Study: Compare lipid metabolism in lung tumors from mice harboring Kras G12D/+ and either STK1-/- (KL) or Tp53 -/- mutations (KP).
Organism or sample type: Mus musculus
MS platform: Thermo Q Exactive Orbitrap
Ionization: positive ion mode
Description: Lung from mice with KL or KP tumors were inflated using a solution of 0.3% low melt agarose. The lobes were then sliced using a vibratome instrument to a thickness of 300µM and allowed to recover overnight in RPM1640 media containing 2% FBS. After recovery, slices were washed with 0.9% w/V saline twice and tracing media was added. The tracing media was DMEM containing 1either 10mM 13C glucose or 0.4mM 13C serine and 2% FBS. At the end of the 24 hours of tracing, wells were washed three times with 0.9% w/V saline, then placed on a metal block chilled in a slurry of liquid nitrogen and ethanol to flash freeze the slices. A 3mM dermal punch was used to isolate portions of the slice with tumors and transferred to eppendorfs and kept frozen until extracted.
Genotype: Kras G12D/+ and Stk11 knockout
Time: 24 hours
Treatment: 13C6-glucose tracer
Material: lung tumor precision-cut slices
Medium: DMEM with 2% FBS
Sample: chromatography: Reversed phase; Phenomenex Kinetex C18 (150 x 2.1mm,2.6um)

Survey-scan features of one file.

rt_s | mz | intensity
742 | 630.509 | 8.5e6
742 | 795.629 | 7.1e6
742 | 807.573 | 5.4e6
742 | 1526.113 | 5.4e6
742 | 1552.128 | 4.8e6
742 | 745.622 | 4.4e6
742 | 1542.089 | 3.1e6
742 | 804.592 | 2.7e6
742 | 798.574 | 1.6e6
742 | 1501.140 | 1.5e6
743 | 824.770 | 4.5e6
743 | 1580.199 | 3.8e6
743 | 1626.148 | 3.8e6
743 | 1604.200 | 3.2e6
743 | 1516.075 | 3.2e6
743 | 800.559 | 2.9e6
743 | 798.600 | 2.7e6
743 | 1521.105 | 1.7e6
743 | 807.607 | 1.4e6
743 | 717.527 | 1.3e6
743 | 1541.126 | 1.3e6
743 | 1644.196 | 8.9e6
743 | 1584.097 | 3.2e6
743 | 651.535 | 2.8e6
743 | 814.536 | 1.9e6
743 | 720.555 | 1.7e6
743 | 1592.162 | 1.6e6
743 | 731.692 | 1.5e6
744 | 762.544 | 6.7e6
744 | 1602.146 | 6.5e6
744 | 1536.136 | 4.8e6
744 | 832.583 | 4.8e6
744 | 827.657 | 1.9e6
744 | 757.555 | 1.4e6
744 | 824.647 | 2.3e6
744 | 806.604 | 2.3e6
745 | 1572.190 | 1.4e7
745 | 1558.169 | 4.6e6
745 | 1311.852 | 2.2e6
745 | 825.651 | 2.1e6
745 | 823.645 | 1.7e6
745 | 1500.135 | 1.4e6
745 | 1578.146 | 1.3e7
745 | 1552.168 | 7.6e6
745 | 1560.096 | 4.5e6
745 | 1494.088 | 3.8e6
745 | 780.591 | 3.6e6
745 | 803.658 | 2.9e6
745 | 800.648 | 2.9e6
745 | 1492.075 | 2.3e6
745 | 1443.100 | 2.3e6
745 | 1516.126 | 2.1e6
745 | 826.655 | 1.8e6
745 | 1476.137 | 1.5e6
745 | 1512.178 | 1.4e6
746 | 771.609 | 1.1e7
746 | 1466.150 | 7.9e6
746 | 1502.114 | 4.0e6
746 | 860.616 | 3.6e6
746 | 797.636 | 2.5e6
746 | 1470.169 | 2.2e6
746 | 1451.124 | 1.8e6
746 | 589.483 | 1.5e6
746 | 1619.248 | 1.3e6
746 | 1478.154 | 1.3e7
746 | 724.594 | 9.8e6
746 | 627.535 | 6.7e6
746 | 734.626 | 6.5e6
746 | 609.519 | 4.5e6
746 | 799.644 | 2.1e6
746 | 798.641 | 2.0e6
746 | 1542.217 | 1.9e6
746 | 592.493 | 1.5e6
747 | 1554.143 | 1.4e7
747 | 732.621 | 1.3e7
747 | 1337.868 | 5.2e6
747 | 1527.222 | 2.8e6
747 | 1488.174 | 2.5e6
747 | 1517.213 | 2.3e6
747 | 805.664 | 2.0e6
747 | 1493.079 | 2.0e6
747 | 1536.099 | 1.3e7
747 | 740.558 | 6.4e6
747 | 606.509 | 5.7e6
747 | 792.619 | 5.6e6
747 | 772.612 | 3.4e6
747 | 801.651 | 3.4e6
747 | 790.536 | 2.7e6
747 | 1450.121 | 2.2e6
747 | 1477.141 | 2.1e6
747 | 804.662 | 1.8e6
747 | 861.620 | 1.7e6
747 | 785.612 | 1.4e6
748 | 1462.121 | 5.8e6
748 | 1512.095 | 5.3e6
748 | 1442.097 | 2.3e6
748 | 603.535 | 2.1e6
748 | 1520.101 | 1.8e6
748 | 784.608 | 1.6e6
748 | 774.573 | 1.6e6
748 | 756.592 | 1.2e6
748 | 582.509 | 1.2e7
748 | 747.564 | 1.1e7
748 | 1394.096 | 3.2e6
748 | 818.569 | 1.7e6
748 | 1500.174 | 1.2e6
749 | 1509.191 | 1.1e7
749 | 738.543 | 1.0e7
749 | 1468.164 | 2.7e6
749 | 604.538 | 1.5e6
749 | 595.553 | 1.5e6
749 | 1447.089 | 1.3e6
749 | 686.561 | 1.2e6
749 | 568.493 | 1.2e6
749 | 759.607 | 1.2e6
749 | 585.519 | 1.1e7
749 | 550.482 | 1.1e7
749 | 1464.133 | 6.0e6
749 | 782.606 | 4.4e6
749 | 1444.071 | 2.4e6
749 | 1339.874 | 2.1e6
750 | 547.472 | 9.8e6
750 | 1450.201 | 5.7e6
750 | 593.546 | 1.5e6
750 | 535.509 | 1.3e6
750 | 1480.167 | 1.1e7
750 | 659.535 | 1.0e7
750 | 736.643 | 9.3e6
750 | 1396.111 | 4.8e6
750 | 728.560 | 4.8e6
750 | 1491.147 | 4.3e6
750 | 1554.188 | 4.0e6
750 | 747.682 | 2.5e6
750 | 1529.234 | 2.3e6
750 | 688.568 | 1.5e6
751 | 656.525 | 7.6e6
751 | 1556.199 | 7.3e6
751 | 737.646 | 7.1e6
751 | 1512.137 | 3.1e6
751 | 745.673 | 2.4e6
751 | 749.686 | 2.1e6
751 | 748.684 | 2.0e6
751 | 741.661 | 2.0e6
751 | 639.498 | 1.5e6
751 | 1426.121 | 1.2e6
751 | 726.611 | 1.1e7
751 | 1499.215 | 4.0e6
751 | 1444.113 | 2.6e6
751 | 1495.189 | 2.3e6
751 | 783.607 | 2.1e6
751 | 537.536 | 1.6e6
751 | 642.508 | 1.6e6
752 | 829.679 | 6.9e6
752 | 1457.163 | 6.3e6
752 | 743.667 | 1.9e6
752 | 1457.232 | 1.5e6
752 | 1399.126 | 1.4e6
752 | 1503.158 | 1.2e6
752 | 839.627 | 1.3e7
752 | 742.573 | 1.0e7
752 | 746.677 | 1.6e6
753 | 678.545 | 1.2e7
753 | 1465.179 | 8.6e6
753 | 777.610 | 7.3e6
753 | 797.580 | 5.4e6
753 | 1494.185 | 2.5e6
753 | 814.773 | 2.1e6
753 | 758.604 | 1.7e6
753 | 1484.105 | 1.2e6
754 | 820.622 | 1.1e7
754 | 730.541 | 9.9e6
754 | 970.720 | 3.5e6
754 | 1462.160 | 2.3e6
754 | 764.560 | 3.7e6
754 | 597.488 | 2.7e6
754 | 600.498 | 2.4e6
754 | 684.203 | 1.6e6
754 | 1512.178 | 1.3e6
754 | 661.613 | 1.3e6
754 | 1438.115 | 1.1e6
755 | 1464.175 | 1.0e7
755 | 1422.127 | 7.9e6
755 | 778.576 | 4.5e6
755 | 1470.088 | 3.3e6
755 | 1514.193 | 2.9e6
755 | 1420.112 | 2.7e6
755 | 719.545 | 2.5e6
755 | 1496.102 | 1.9e6
755 | 802.575 | 1.8e6
755 | 1426.065 | 1.5e6
755 | 760.656 | 1.5e6
755 | 615.499 | 5.0e6
755 | 618.509 | 4.6e6
755 | 561.525 | 3.9e6
755 | 813.770 | 3.3e6
756 | 550.629 | 1.3e7
756 | 797.653 | 1.1e7
756 | 1454.097 | 8.4e6
756 | 1404.080 | 5.9e6
756 | 946.786 | 5.1e6
756 | 1472.143 | 4.3e6
756 | 540.504 | 3.2e6
756 | 756.572 | 2.8e6
756 | 575.541 | 2.5e6
756 | 1521.109 | 2.2e6
756 | 716.595 | 1.4e6
756 | 598.491 | 1.4e6
756 | 601.502 | 1.2e6
756 | 675.517 | 1.1e6
756 | 1466.188 | 1.2e7
756 | 1448.142 | 4.2e6
756 | 1490.191 | 3.2e6
756 | 594.509 | 2.6e6
756 | 1436.105 | 2.2e6
756 | 886.632 | 1.7e6
756 | 901.805 | 1.7e6
756 | 570.509 | 1.7e6
756 | 1428.078 | 1.6e6
756 | 755.639 | 1.3e6
756 | 1476.081 | 1.3e6
756 | 893.832 | 1.2e6
756 | 1580.201 | 1.2e6
756 | 578.505 | 1.2e6
756 | 1526.152 | 1.1e6
756 | 808.622 | 1.1e6
756 | 764.522 | 1.1e6
757 | 1504.112 | 4.6e6
757 | 775.545 | 2.7e6
757 | 1540.206 | 1.7e6
757 | 827.627 | 1.4e6
757 | 826.623 | 1.2e6
757 | 1498.162 | 4.9e6
757 | 692.524 | 3.7e6
757 | 562.528 | 1.6e6
757 | 948.793 | 1.3e6
757 | 1563.157 | 1.1e6
758 | 1492.205 | 8.0e6
758 | 591.499 | 3.1e6
758 | 1457.113 | 2.9e6
758 | 689.514 | 2.4e6
758 | 900.802 | 2.4e6
758 | 1564.165 | 1.9e6
758 | 1175.815 | 1.3e6
758 | 728.606 | 1.2e6
758 | 809.743 | 1.2e6
758 | 862.632 | 6.8e6
758 | 848.617 | 4.2e6
758 | 817.633 | 4.1e6
758 | 1450.156 | 3.1e6
758 | 1342.928 | 2.4e6
758 | 758.648 | 2.3e6
758 | 1522.116 | 2.2e6
758 | 690.543 | 1.9e6
758 | 950.818 | 1.8e6
758 | 791.562 | 1.6e6
758 | 541.507 | 1.4e6
758 | 813.547 | 1.4e6
758 | 1472.101 | 1.3e6
759 | 680.480 | 1.0e7
759 | 1478.096 | 2.8e6
759 | 756.636 | 2.3e6
759 | 1497.150 | 2.2e6
759 | 846.637 | 1.3e6
759 | 707.568 | 6.2e6
759 | 1542.220 | 3.5e6
759 | 1528.113 | 3.1e6
759 | 563.540 | 2.8e6
759 | 510.525 | 2.2e6
759 | 1552.112 | 2.1e6
759 | 1501.178 | 2.0e6
759 | 1588.166 | 1.8e6
759 | 647.535 | 1.5e6
759 | 1543.967 | 1.2e6
760 | 835.669 | 6.1e6
760 | 798.541 | 2.8e6
760 | 1108.772 | 1.9e6
760 | 929.836 | 1.8e6
760 | 1608.231 | 1.4e6
760 | 595.512 | 1.3e6
760 | 771.984 | 1.2e6
760 | 1340.887 | 1.1e6
760 | 1546.120 | 1.8e6
760 | 1511.126 | 1.6e6
760 | 607.390 | 1.6e6
761 | 757.585 | 1.0e7
761 | 524.540 | 6.0e6
761 | 668.524 | 5.3e6
761 | 1500.173 | 3.6e6
761 | 1572.191 | 1.3e6
761 | 1508.200 | 1.2e7
761 | 1574.210 | 4.6e6
761 | 1553.115 | 1.8e6
761 | 1521.233 | 1.6e6
761 | 1578.223 | 1.4e6
761 | 1581.205 | 1.3e6
762 | 566.551 | 1.2e7
762 | 824.616 | 8.8e6
762 | 1482.182 | 7.0e6
762 | 1558.214 | 6.3e6
762 | 665.514 | 6.0e6
762 | 1538.153 | 4.8e6
762 | 647.504 | 2.0e6
762 | 1549.191 | 1.7e6
762 | 1502.186 | 1.3e6
762 | 1598.210 | 1.1e6
762 | 774.642 | 1.2e7
762 | 772.634 | 6.4e6
762 | 789.691 | 4.6e6
762 | 1134.788 | 3.9e6
762 | 1529.117 | 3.2e6
762 | 650.514 | 2.1e6
762 | 1465.139 | 1.5e6
763 | 777.651 | 1.3e7
763 | 720.556 | 1.2e7
763 | 784.583 | 1.0e7
763 | 771.631 | 7.5e6
763 | 770.627 | 6.6e6
763 | 1499.167 | 4.3e6
763 | 1582.216 | 2.0e6
763 | 775.644 | 1.2e7
763 | 773.638 | 8.0e6
763 | 723.565 | 4.8e6
763 | 1540.166 | 4.6e6
763 | 793.704 | 4.6e6
763 | 787.684 | 2.8e6
763 | 788.687 | 2.4e6
763 | 1535.224 | 2.2e6
763 | 1550.260 | 1.4e6
763 | 1494.142 | 1.2e6
763 | 1565.170 | 1.1e6
764 | 781.664 | 6.0e6
764 | 1548.252 | 1.9e6
764 | 687.629 | 1.5e6
764 | 826.623 | 1.3e6
764 | 910.822 | 1.2e6
764 | 800.616 | 8.8e6
764 | 1496.162 | 5.4e6
764 | 785.587 | 4.9e6
764 | 1601.229 | 2.0e6
764 | 783.593 | 1.5e6
764 | 822.658 | 1.2e6
765 | 1504.112 | 6.4e6
765 | 800.557 | 2.5e6
765 | 1492.162 | 1.6e6
765 | 584.597 | 1.5e6
765 | 553.573 | 1.4e6
766 | 641.514 | 6.8e6
766 | 555.477 | 4.7e6
766 | 774.541 | 4.7e6
766 | 944.771 | 1.2e6
766 | 644.524 | 1.0e7
766 | 541.483 | 6.2e6
766 | 733.594 | 6.0e6
766 | 575.567 | 4.9e6
766 | 626.513 | 4.3e6
766 | 802.575 | 4.0e6
766 | 947.790 | 3.7e6
766 | 567.540 | 3.6e6
766 | 563.465 | 3.3e6
766 | 565.533 | 2.6e6
766 | 587.607 | 2.5e6
766 | 566.475 | 2.4e6
766 | 581.587 | 2.4e6
766 | 1600.225 | 2.3e6
766 | 808.739 | 2.1e6
766 | 577.573 | 2.1e6
766 | 582.590 | 2.0e6
766 | 782.589 | 1.9e6
766 | 1547.243 | 1.9e6
766 | 1532.138 | 1.6e6
766 | 1603.235 | 1.6e6
766 | 666.505 | 1.4e6
766 | 663.496 | 1.3e6
767 | 532.503 | 1.2e7
767 | 540.529 | 1.2e7
767 | 548.556 | 9.0e6
767 | 842.645 | 8.8e6
767 | 533.506 | 8.7e6
767 | 550.563 | 8.4e6
767 | 546.550 | 7.3e6
767 | 530.496 | 7.0e6
767 | 571.553 | 6.3e6
767 | 599.610 | 6.1e6
767 | 569.546 | 6.0e6
767 | 542.536 | 5.9e6
767 | 544.543 | 5.8e6
767 | 573.560 | 5.5e6
767 | 544.493 | 3.7e6
767 | 623.503 | 3.3e6
767 | 585.600 | 3.1e6
767 | 554.576 | 2.8e6
767 | 568.543 | 2.6e6
767 | 579.580 | 2.3e6
767 | 566.536 | 2.3e6
767 | 1507.129 | 2.2e6
767 | 599.535 | 2.1e6
767 | 882.755 | 2.0e6
767 | 745.608 | 1.4e6
767 | 716.595 | 1.2e6
767 | 531.499 | 6.9e6
